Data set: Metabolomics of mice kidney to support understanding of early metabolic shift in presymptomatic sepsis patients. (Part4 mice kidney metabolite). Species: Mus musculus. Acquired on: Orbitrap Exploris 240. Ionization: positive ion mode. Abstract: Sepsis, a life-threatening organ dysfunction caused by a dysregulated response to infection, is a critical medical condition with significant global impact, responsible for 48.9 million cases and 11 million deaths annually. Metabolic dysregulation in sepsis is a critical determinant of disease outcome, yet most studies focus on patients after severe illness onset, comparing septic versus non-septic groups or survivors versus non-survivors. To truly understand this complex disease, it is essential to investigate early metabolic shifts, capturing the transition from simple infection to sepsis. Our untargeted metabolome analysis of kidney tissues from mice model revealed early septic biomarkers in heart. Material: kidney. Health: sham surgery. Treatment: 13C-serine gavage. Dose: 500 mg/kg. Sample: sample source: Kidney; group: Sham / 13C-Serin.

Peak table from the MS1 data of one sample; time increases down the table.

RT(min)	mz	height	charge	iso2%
5.19	487.299	1.3e6	1	6
5.19	253.118	1.1e6	1	-
5.19	275.075	1.0e6	1	-
5.19	132.958	9.1e5	1	-
5.19	243.183	6.8e5	2	-
5.19	90.055	6.5e5	-	-
5.19	114.055	4.1e5	-	-
5.19	345.213	3.3e5	-	-
5.19	444.261	3.0e5	2	-
5.19	236.128	2.6e5	1	-
5.19	291.049	2.5e5	-	-
5.19	203.103	2.3e5	-	-
5.19	303.071	2.1e5	-	-
5.19	182.081	1.9e5	-	-
5.19	276.155	1.8e5	-	-
5.20	99.044	3.9e5	-	-
5.20	334.690	3.8e5	2	-
5.20	485.359	2.9e5	-	-
5.20	375.188	2.0e5	-	-
5.20	329.716	1.9e5	-	-
5.20	435.762	1.6e5	2	-
5.22	400.201	1.1e6	2	-
5.22	359.240	8.4e5	1	15
5.22	308.159	2.2e5	-	-
5.23	208.133	1.1e6	1	-
5.23	244.191	6.9e5	-	-
5.23	276.144	2.7e5	-	-
5.23	373.185	1.6e5	-	-
5.24	310.140	1.5e6	1	-
5.24	389.251	3.1e5	-	-
5.24	644.300	2.8e5	-	-
5.24	486.304	2.6e5	-	-
5.24	243.655	2.5e5	2	-
5.24	292.129	1.9e5	-	-
5.24	293.113	1.8e5	-	-
5.25	72.081	1.6e6	-	-
5.25	86.096	1.1e6	-	-
5.25	211.105	1.1e6	-	-
5.25	560.305	1.7e5	-	-
5.26	152.057	7.3e5	-	-
5.26	424.199	2.5e5	-	-
5.26	549.617	2.3e5	3	-
5.26	365.235	1.9e5	2	-
5.26	402.271	1.7e5	-	-
5.26	239.648	1.7e5	-	-
5.26	268.104	1.6e5	-	-
5.27	241.116	7.2e5	-	-
5.27	120.065	6.8e5	-	-
5.27	260.161	6.5e5	-	-
5.27	357.213	5.6e5	1	-
5.27	283.129	5.4e5	-	-
5.27	553.298	3.9e5	-	-
5.27	282.142	3.4e5	-	-
5.27	201.123	2.8e5	-	-
5.27	171.113	2.8e5	-	-
5.27	436.733	2.1e5	-	-
5.27	465.585	2.1e5	-	-
5.27	328.696	2.1e5	-	-
5.29	551.312	4.4e5	2	-
5.29	365.222	2.6e5	-	-
5.29	165.031	2.4e5	-	-
5.29	334.186	2.0e5	-	-
5.29	283.176	1.7e5	-	-
5.29	455.748	1.7e5	-	-
5.30	285.156	1.2e6	-	-
5.30	359.240	7.2e5	1	18
5.30	245.100	4.4e5	-	-
5.30	132.102	3.9e5	-	-
5.30	240.102	2.5e5	-	-
5.30	578.628	2.1e5	3	-
5.30	462.269	1.9e5	2	-
5.30	413.138	1.9e5	-	-
5.31	235.111	1.7e6	1	-
5.31	253.118	8.4e5	1	-
5.31	346.197	6.7e5	-	-
5.31	387.272	2.7e5	-	-
5.31	333.192	2.0e5	-	-
5.32	365.128	5.2e5	-	-
5.32	533.236	4.3e5	-	-
5.32	580.349	2.3e5	-	-
5.32	409.220	1.9e5	-	-
5.32	331.234	1.8e5	-	-
5.32	387.236	1.8e5	3	-
5.32	488.283	1.7e5	-	-
5.33	239.137	7.4e5	-	-
5.33	302.196	7.3e5	-	-
5.33	402.246	4.4e5	1	-
5.33	320.175	3.6e5	-	-
5.33	328.198	3.0e5	-	-
5.33	277.164	1.9e5	-	-
5.33	430.278	1.6e5	1	-
5.34	307.065	1.4e6	1	-
5.34	192.138	8.6e5	1	-
5.34	262.165	3.7e5	-	-
5.34	586.831	2.8e5	2	-
5.34	345.225	2.6e5	1	-
5.34	323.039	2.5e5	-	-
5.34	333.177	1.9e5	-	-
5.34	355.159	1.7e5	-	-
5.35	378.213	4.4e5	1	-
5.35	297.108	3.5e5	-	-
5.35	311.124	3.4e5	-	-
5.35	637.355	3.0e5	2	-
5.35	373.256	3.0e5	-	-
5.35	293.113	2.9e5	-	-
5.35	434.730	2.7e5	-	-
5.35	359.229	2.0e5	-	-
5.37	201.123	1.6e6	-	-
5.37	279.134	1.1e6	-	-
5.37	294.145	8.2e5	-	-
5.37	470.309	5.0e5	-	-
5.37	429.264	4.5e5	2	-
5.37	130.086	4.2e5	-	-
5.38	352.198	7.3e5	1	-
5.38	321.706	6.9e5	2	-
5.38	421.193	6.8e5	-	-
5.38	373.220	5.7e5	-	-
5.38	441.251	5.5e5	2	-
5.38	276.181	3.5e5	-	-
5.38	443.175	2.6e5	-	-
5.38	477.278	1.8e5	-	-
5.39	303.145	1.5e6	1	-
5.39	136.062	7.2e5	-	-
5.39	183.076	5.8e5	-	-
5.39	332.171	5.3e5	-	-
5.39	424.741	3.8e5	2	-
5.39	591.656	3.2e5	3	-
5.39	250.144	2.6e5	-	-
5.40	150.055	1.4e6	-	-
5.40	230.139	6.1e5	-	-
5.40	182.081	3.9e5	-	-
5.40	331.234	3.2e5	-	-
5.40	590.294	2.8e5	-	-
5.40	272.161	2.0e5	-	-
5.40	276.108	1.8e5	-	-
5.41	584.297	4.7e5	2	-
5.41	633.321	4.4e5	-	-
5.41	375.235	3.7e5	-	-
5.41	359.265	2.6e5	-	-
5.41	510.939	2.4e5	-	-
5.41	397.172	1.9e5	-	-
5.42	485.359	1.6e6	1	-
5.42	285.083	8.9e5	-	-
5.42	514.262	7.1e5	1	-
5.42	307.065	6.7e5	-	-
5.42	153.041	6.4e5	-	-
5.42	445.770	6.1e5	2	-
5.42	411.745	4.6e5	2	-
5.42	536.244	2.7e5	-	-
5.42	407.229	2.5e5	1	-
5.43	267.134	1.3e6	1	-
5.43	144.065	8.3e5	-	-
5.43	76.039	6.1e5	-	-
5.43	146.081	4.4e5	-	-
5.43	84.044	3.1e5	-	-
5.43	278.117	2.3e5	-	-
5.45	467.741	6.5e5	2	-
5.45	235.111	4.2e5	-	-
5.45	391.896	2.6e5	3	-
5.45	416.262	2.1e5	-	-
5.45	282.143	1.9e5	-	-
5.45	170.081	1.7e5	-	-
5.46	391.201	1.0e6	1	-
5.46	118.086	1.0e6	-	-
5.46	298.115	7.5e5	1	-
5.46	262.165	5.7e5	-	-
5.46	334.186	5.4e5	-	-
5.46	252.109	5.2e5	1	-
5.46	373.256	4.9e5	-	-
5.46	241.118	4.7e5	-	-
5.46	456.731	4.6e5	2	-
5.46	293.687	2.6e5	-	-
5.46	445.277	2.2e5	-	-
5.46	318.202	2.0e5	-	-
5.46	586.367	1.6e5	-	-
5.47	281.113	2.4e5	-	-
5.47	144.138	2.4e5	-	-
5.47	338.171	1.6e5	-	-
5.48	361.198	4.6e5	-	-
5.48	265.195	2.7e5	-	-
5.48	551.319	2.5e5	-	-
5.48	247.129	2.0e5	-	-
5.49	414.264	5.1e5	-	-
5.49	239.149	2.6e5	-	-
5.49	340.198	2.6e5	-	-
5.49	256.176	1.7e5	-	-
5.49	489.778	1.6e5	-	-
5.50	252.159	6.8e5	1	-
5.50	320.174	5.0e5	-	-
5.50	501.719	4.6e5	-	-
5.50	267.098	4.6e5	-	-
5.50	332.171	4.5e5	-	-
5.50	120.044	2.0e5	-	-
5.50	304.150	1.8e5	-	-
5.51	288.192	5.0e5	-	-
5.51	274.140	4.8e5	-	-
5.51	354.116	3.8e5	-	-
5.51	133.061	3.7e5	-	-
5.51	310.140	2.9e5	-	-
5.51	439.240	2.7e5	-	-
5.51	434.280	2.7e5	-	-
5.51	325.148	2.4e5	-	-
5.51	598.842	2.4e5	2	-
5.51	296.122	2.2e5	-	-
5.51	172.097	2.0e5	-	-
5.51	199.144	1.8e5	-	-
5.53	157.110	1.6e6	1	4
5.53	231.134	1.4e6	1	-
5.53	574.313	1.3e6	1	-
5.53	274.061	1.2e6	1	8
5.53	219.134	1.0e6	-	-
5.53	401.185	8.5e5	-	-
5.53	156.104	8.0e5	-	-
5.53	137.087	7.4e5	-	-
5.53	573.306	6.1e5	-	-
5.53	347.265	5.2e5	-	-
5.53	387.272	5.2e5	-	-
5.53	508.599	4.3e5	3	-
5.53	596.296	4.1e5	-	-
5.53	543.799	3.7e5	2	-
5.53	354.202	3.6e5	-	-
5.53	175.134	3.6e5	-	-
5.53	303.166	3.0e5	-	-
5.53	138.093	2.8e5	-	-
5.53	109.092	2.2e5	-	-
5.53	762.896	2.0e5	-	-
5.53	184.061	1.8e5	-	-
5.53	136.081	1.6e5	-	-
5.54	274.212	1.2e6	1	-
5.54	265.079	7.9e5	1	-
5.54	126.118	6.1e5	-	-
5.54	187.108	2.3e5	-	-
5.54	195.112	1.9e5	-	-
5.54	663.364	1.7e5	-	-
5.54	172.124	1.7e5	-	-
5.55	360.214	1.6e6	2	-
5.55	521.252	1.5e6	2	-
5.55	104.053	7.6e5	-	-
5.55	182.092	5.1e5	-	-
5.55	276.155	4.4e5	-	-
5.55	302.160	4.3e5	-	-
5.55	567.877	3.6e5	2	-
5.55	290.160	2.9e5	-	-
5.55	298.138	2.3e5	-	-
5.55	297.145	2.1e5	-	-
5.56	227.139	1.4e6	1	-
5.56	215.139	1.4e6	1	-
5.56	251.106	7.9e5	-	-
5.56	134.081	6.0e5	-	-
5.56	334.186	5.3e5	-	-
5.56	290.171	4.9e5	-	-
5.56	307.709	4.7e5	-	-
5.56	171.113	4.2e5	-	-
5.56	551.257	3.8e5	1	-
5.56	255.132	2.7e5	-	-
5.56	209.102	2.7e5	-	-
5.56	393.135	2.3e5	-	-
5.56	474.303	1.9e5	-	-
5.56	272.160	1.6e5	-	-
5.57	373.281	1.0e6	1	-
5.57	393.169	6.9e5	-	-
5.57	103.054	6.6e5	-	-
5.57	418.266	5.8e5	-	-
5.57	407.209	3.5e5	2	-
5.57	487.257	3.3e5	2	-
5.57	534.192	3.2e5	-	-
5.57	331.234	2.2e5	-	-
5.57	421.256	2.1e5	-	-
5.57	331.198	2.1e5	-	-
5.57	389.238	2.0e5	-	-
5.57	208.133	1.7e5	-	-
5.57	490.215	1.6e5	-	-
5.58	550.163	1.3e6	1	-
5.58	131.049	1.3e6	1	-
5.58	266.011	1.1e6	1	8
5.58	385.085	9.0e5	-	-
5.58	375.224	6.6e5	-	-
5.58	247.111	5.8e5	-	-
5.58	347.193	4.0e5	1	-
5.58	714.235	3.7e5	-	-
5.58	549.155	3.3e5	-	-
5.58	317.182	3.1e5	-	-
5.58	107.049	2.8e5	-	-
5.58	369.175	1.9e5	-	-
5.58	167.083	1.6e5	-	-
5.58	407.067	1.6e5	-	-
5.59	80.049	6.1e5	-	-
5.59	246.145	4.8e5	-	-
5.59	271.109	3.9e5	-	-
5.59	318.192	3.8e5	-	-
5.59	150.058	3.5e5	-	-
5.59	158.081	2.7e5	-	-
5.59	361.208	2.7e5	-	-
5.59	402.271	1.6e5	-	-
5.60	643.391	1.5e6	2	-
5.60	418.753	1.1e6	2	-
5.60	384.772	3.4e5	2	-
5.60	361.245	3.3e5	-	-
5.60	555.307	2.7e5	2	-
5.61	429.264	6.5e5	3	-
5.61	288.192	4.8e5	-	-
5.61	417.246	4.7e5	1	-
5.61	322.681	3.3e5	-	-
5.61	300.217	3.3e5	-	-
5.61	542.330	2.4e5	-	-
5.61	468.257	2.2e5	-	-
5.61	221.170	2.0e5	-	-
5.61	487.324	1.9e5	-	-
5.61	345.224	1.7e5	-	-
5.62	232.154	7.7e5	-	-
5.62	242.150	4.1e5	-	-
5.62	282.142	3.8e5	-	-
5.62	416.262	3.5e5	-	-
5.62	222.149	2.1e5	-	-
5.62	631.791	2.0e5	2	-
5.62	451.266	1.7e5	-	-
5.62	500.271	1.6e5	-	-
5.64	302.219	1.3e6	1	-
5.64	283.129	6.9e5	-	-
5.64	225.121	3.0e5	-	-
5.64	157.133	2.6e5	-	-
5.65	316.212	1.1e6	1	-
5.65	221.092	2.6e5	-	-
5.65	344.685	2.3e5	-	-
5.66	399.266	1.4e6	2	-
5.66	275.100	1.0e6	-	-
5.66	295.129	7.4e5	-	-
5.66	136.076	4.9e5	-	-
5.66	229.118	2.4e5	-	-
5.66	291.074	2.0e5	-	-
5.66	320.182	1.6e5	-	-
5.67	286.176	6.3e5	-	-
5.67	331.234	5.7e5	-	-
5.67	465.743	3.1e5	2	-
5.67	332.171	2.9e5	-	-
5.67	409.245	2.1e5	-	-
5.68	334.186	1.5e6	-	-
5.68	89.060	9.2e5	-	-
5.68	133.086	8.6e5	-	-
5.68	449.790	7.8e5	2	-
5.68	549.781	6.7e5	2	-
5.68	217.105	4.7e5	-	-
5.68	529.310	4.7e5	1	-
5.68	177.112	3.6e5	-	-
5.68	303.132	3.4e5	-	-
5.68	319.140	3.0e5	-	-
5.68	107.070	2.2e5	-	-
5.69	241.116	7.4e5	-	-
5.69	324.155	6.2e5	-	-
5.69	189.123	5.5e5	-	-
5.69	292.133	4.6e5	-	-
5.69	132.102	4.6e5	-	-
5.69	346.137	3.2e5	-	-
5.69	173.128	3.2e5	-	-
5.69	273.127	2.9e5	-	-
5.69	251.077	2.8e5	-	-
5.69	401.287	2.8e5	-	-
5.69	389.251	2.7e5	-	-
5.69	359.240	2.7e5	-	-
5.69	201.123	2.6e5	-	-
5.69	399.186	2.5e5	-	-
5.69	143.118	2.2e5	-	-
5.69	241.215	2.1e5	-	-
5.69	501.315	2.1e5	-	-
5.69	354.166	1.9e5	-	-
5.69	274.176	1.7e5	-	-
5.69	446.763	1.7e5	2	-
5.70	494.261	1.6e6	1	-
5.70	377.146	1.1e6	1	-
5.70	375.729	6.9e5	2	-
5.70	513.303	3.9e5	-	-
5.70	494.747	3.6e5	-	-
5.70	137.046	3.6e5	-	-
5.70	100.076	3.2e5	-	-
5.70	373.208	2.2e5	-	-
5.70	196.097	1.9e5	-	-
5.70	377.203	1.8e5	-	-
5.70	273.060	1.7e5	-	-
5.71	437.251	4.9e5	1	-
5.71	347.680	2.1e5	-	-
5.73	233.150	1.0e6	-	-
5.73	306.197	5.1e5	-	-
5.73	286.683	3.2e5	-	-
5.73	379.234	2.0e5	-	-
5.73	604.219	1.8e5	-	-
5.73	334.197	1.8e5	-	-
5.74	371.265	1.3e6	1	-
5.74	225.121	1.1e6	-	-
5.74	72.081	1.1e6	-	-
5.74	373.281	1.1e6	1	-
5.74	228.069	6.5e5	-	-
5.74	186.136	5.5e5	-	-
5.74	229.118	5.2e5	-	-
5.74	104.071	3.9e5	-	-
5.74	406.274	2.3e5	-	-
5.74	571.356	2.1e5	-	-
5.74	228.134	2.1e5	-	-
5.74	317.161	2.1e5	-	-
5.74	275.160	2.0e5	-	-
5.75	268.127	5.6e5	-	-
